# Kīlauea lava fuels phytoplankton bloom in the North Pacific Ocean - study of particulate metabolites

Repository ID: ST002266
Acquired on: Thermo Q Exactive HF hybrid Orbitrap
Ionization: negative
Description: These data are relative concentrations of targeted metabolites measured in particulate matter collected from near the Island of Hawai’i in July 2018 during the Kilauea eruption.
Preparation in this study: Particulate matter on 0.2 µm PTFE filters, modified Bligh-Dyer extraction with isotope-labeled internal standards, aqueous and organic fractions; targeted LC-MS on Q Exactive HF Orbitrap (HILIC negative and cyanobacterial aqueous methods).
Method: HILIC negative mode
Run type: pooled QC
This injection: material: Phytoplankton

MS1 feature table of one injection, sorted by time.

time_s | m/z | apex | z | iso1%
230 | 60.975 | 1.1e5 | - | -
230 | 61.003 | 1.0e5 | - | -
231 | 137.027 | 9.8e4 | - | -
231 | 194.910 | 9.4e4 | - | -
231 | 129.055 | 6.1e4 | - | -
232 | 61.027 | 1.8e5 | - | -
232 | 311.169 | 1.1e5 | - | -
234 | 212.873 | 8.3e4 | - | -
234 | 192.912 | 7.8e4 | - | -
234 | 157.012 | 7.0e4 | - | -
235 | 74.993 | 3.2e5 | - | -
235 | 167.053 | 5.4e4 | - | -
235 | 346.872 | 1.2e5 | - | -
235 | 206.046 | 9.3e4 | - | -
235 | 156.996 | 8.2e4 | - | -
236 | 280.265 | 1.2e5 | - | -
237 | 239.113 | 7.1e4 | - | -
240 | 95.951 | 1.3e5 | - | -
240 | 134.894 | 1.1e5 | - | -
241 | 186.006 | 2.6e5 | - | -
241 | 79.956 | 1.2e5 | - | -
241 | 112.971 | 1.1e5 | - | -
241 | 192.052 | 1.0e5 | - | -
241 | 562.875 | 6.6e4 | - | -
242 | 311.169 | 8.7e4 | - | -
242 | 112.998 | 6.7e4 | - | -
242 | 240.143 | 6.3e4 | - | -
243 | 238.128 | 2.3e5 | - | -
244 | 212.132 | 5.6e4 | - | -
245 | 61.036 | 1.7e5 | - | -
245 | 227.724 | 1.2e5 | - | -
246 | 187.108 | 5.9e4 | - | -
247 | 215.092 | 8.2e4 | - | -
247 | 84.008 | 7.8e4 | - | -
247 | 98.024 | 7.2e4 | - | -
248 | 60.979 | 1.0e5 | - | -
249 | 96.984 | 1.3e5 | - | -
249 | 129.055 | 7.9e4 | - | -
250 | 165.019 | 5.2e4 | - | -
250 | 60.957 | 1.9e5 | - | -
250 | 239.113 | 7.2e4 | - | -
251 | 238.109 | 8.6e4 | - | -
252 | 60.975 | 7.8e4 | - | -
254 | 325.185 | 8.8e4 | - | -
255 | 60.974 | 1.2e5 | - | -
255 | 61.004 | 1.2e5 | - | -
257 | 206.046 | 8.1e4 | - | -
258 | 150.085 | 8.6e4 | - | -
258 | 169.833 | 8.1e4 | - | -
258 | 217.119 | 8.1e4 | - | -
258 | 112.998 | 7.6e4 | - | -
258 | 134.864 | 7.5e4 | - | -
259 | 207.865 | 1.4e5 | - | -
260 | 346.872 | 2.3e5 | - | -
260 | 212.834 | 2.0e5 | - | -
260 | 61.017 | 1.2e5 | - | -
261 | 348.870 | 2.1e5 | - | -
261 | 437.803 | 1.5e5 | - | -
261 | 60.967 | 1.5e5 | - | -
261 | 216.830 | 1.3e5 | - | -
261 | 199.170 | 1.1e5 | - | -
261 | 117.091 | 6.8e4 | - | -
262 | 125.899 | 2.3e5 | - | -
262 | 435.805 | 1.2e5 | - | -
262 | 649.810 | 1.1e5 | - | -
262 | 294.800 | 9.9e4 | - | -
263 | 430.836 | 1.3e5 | - | -
263 | 105.935 | 1.2e5 | - | -
263 | 196.866 | 8.6e4 | - | -
263 | 260.129 | 7.8e4 | - | -
263 | 562.875 | 2.7e5 | - | -
263 | 214.832 | 2.5e5 | - | -
263 | 140.010 | 1.6e5 | - | -
263 | 473.283 | 1.2e5 | - | -
263 | 185.012 | 9.1e4 | - | -
263 | 157.012 | 5.5e4 | - | -
265 | 152.038 | 3.1e5 | - | -
265 | 61.017 | 1.6e5 | - | -
265 | 124.990 | 9.9e4 | - | -
266 | 107.035 | 3.0e5 | - | -
266 | 109.040 | 1.7e5 | - | -
266 | 132.867 | 1.5e5 | - | -
266 | 115.039 | 1.3e5 | - | -
267 | 106.980 | 8.6e4 | - | -
268 | 164.002 | 3.1e5 | - | -
268 | 127.896 | 8.8e4 | - | -
268 | 212.937 | 6.6e4 | - | -
268 | 107.933 | 5.6e4 | - | -
269 | 227.721 | 1.4e5 | - | -
269 | 302.067 | 1.1e5 | - | -
269 | 137.027 | 7.2e4 | - | -
270 | 235.954 | 1.3e5 | - | -
270 | 651.808 | 1.0e5 | - | -
270 | 325.185 | 8.1e4 | - | -
270 | 206.046 | 7.6e4 | - | -
271 | 87.008 | 1.5e5 | - | -
271 | 235.121 | 1.2e5 | - | -
271 | 311.169 | 9.9e4 | - | -
271 | 60.977 | 7.7e4 | - | -
271 | 171.066 | 6.7e4 | - | -
271 | 192.911 | 5.7e4 | - | -
272 | 268.071 | 1.1e5 | - | -
272 | 61.009 | 1.0e5 | - | -
272 | 313.931 | 8.2e4 | - | -
272 | 129.091 | 7.9e4 | - | -
274 | 60.947 | 1.9e5 | - | -
274 | 60.974 | 1.2e5 | - | -
274 | 135.050 | 1.1e5 | - | -
275 | 250.145 | 6.4e4 | - | -
275 | 194.076 | 2.5e5 | - | -
275 | 61.036 | 1.5e5 | - | -
276 | 61.027 | 1.9e5 | - | -
278 | 156.943 | 1.1e5 | - | -
278 | 134.894 | 5.1e4 | - | -
280 | 148.112 | 8.2e4 | - | -
281 | 61.009 | 1.2e5 | - | -
282 | 192.911 | 7.9e4 | - | -
282 | 281.249 | 6.8e4 | - | -
283 | 357.062 | 1.2e5 | - | -
283 | 156.066 | 5.0e4 | - | -
284 | 132.867 | 1.2e5 | - | -
284 | 94.029 | 8.3e4 | - | -
285 | 239.113 | 5.4e4 | - | -
285 | 112.984 | 5.1e4 | - | -
287 | 98.024 | 6.9e4 | - | -
287 | 128.034 | 6.6e4 | - | -
287 | 107.035 | 5.9e4 | - | -
287 | 310.903 | 1.5e5 | - | -
287 | 156.996 | 8.3e4 | - | -
287 | 185.003 | 8.0e4 | - | -
288 | 60.869 | 3.0e5 | - | -
288 | 173.957 | 2.2e5 | - | -
288 | 60.967 | 1.2e5 | - | -
288 | 87.008 | 6.0e4 | - | -
289 | 74.990 | 2.0e5 | - | -
289 | 238.109 | 8.3e4 | - | -
290 | 60.979 | 1.2e5 | - | -
290 | 61.005 | 1.1e5 | - | -
290 | 286.912 | 9.9e4 | - | -
290 | 311.169 | 8.5e4 | - | -
291 | 174.954 | 1.8e5 | - | -
291 | 157.012 | 6.3e4 | - | -
291 | 212.873 | 6.3e4 | - | -
292 | 208.934 | 2.8e5 | - | -
292 | 292.892 | 1.8e5 | - | -
292 | 206.163 | 6.0e4 | - | -
292 | 129.055 | 5.6e4 | - | -
293 | 206.046 | 8.1e4 | - | -
293 | 246.057 | 6.6e4 | - | -
295 | 168.033 | 7.0e4 | - | -
296 | 164.035 | 1.1e5 | - | -
296 | 212.938 | 7.8e4 | - | -
297 | 84.008 | 1.1e5 | - | -
299 | 73.028 | 2.4e5 | - | -
299 | 72.992 | 1.6e5 | - | -
299 | 226.801 | 1.5e5 | - | -
299 | 188.905 | 1.3e5 | - | -
299 | 137.027 | 9.6e4 | - | -
299 | 445.643 | 8.1e4 | - | -
299 | 249.098 | 5.6e4 | - | -
300 | 438.808 | 3.1e5 | - | -
300 | 300.871 | 2.6e5 | - | -
300 | 366.036 | 1.3e5 | - | -
300 | 268.071 | 9.8e4 | - | -
300 | 115.939 | 7.0e4 | - | -
300 | 217.836 | 2.7e5 | - | -
300 | 224.803 | 2.6e5 | - | -
300 | 443.644 | 1.8e5 | - | -
300 | 378.848 | 1.1e5 | - | -
301 | 440.806 | 1.3e5 | - | -
302 | 306.769 | 9.6e4 | - | -
305 | 61.017 | 1.5e5 | - | -
305 | 137.940 | 1.2e5 | - | -
307 | 61.027 | 2.4e5 | - | -
307 | 132.867 | 8.9e4 | - | -
307 | 62.984 | 7.7e4 | - | -
308 | 227.715 | 1.3e5 | - | -
309 | 61.002 | 3.3e5 | - | -
310 | 313.931 | 2.3e5 | - | -
310 | 273.077 | 2.2e5 | - | -
310 | 63.991 | 1.8e5 | - | -
312 | 60.974 | 8.6e4 | - | -
316 | 212.937 | 5.6e4 | - | -
317 | 193.066 | 9.0e4 | - | -
317 | 239.113 | 5.5e4 | - | -
319 | 61.037 | 7.0e4 | - | -
319 | 105.935 | 6.4e4 | - | -
321 | 61.017 | 1.9e5 | - | -
322 | 61.027 | 2.1e5 | - | -
322 | 109.040 | 1.7e5 | - | -
322 | 60.967 | 1.7e5 | - | -
322 | 152.038 | 1.7e5 | - | -
322 | 107.035 | 1.6e5 | - | -
322 | 64.000 | 8.6e4 | - | -
322 | 156.066 | 5.7e4 | - | -
322 | 117.091 | 5.5e4 | - | -
323 | 60.974 | 1.5e5 | - | -
323 | 473.283 | 1.0e5 | - | -
324 | 134.046 | 1.6e5 | - | -
324 | 98.024 | 8.6e4 | - | -
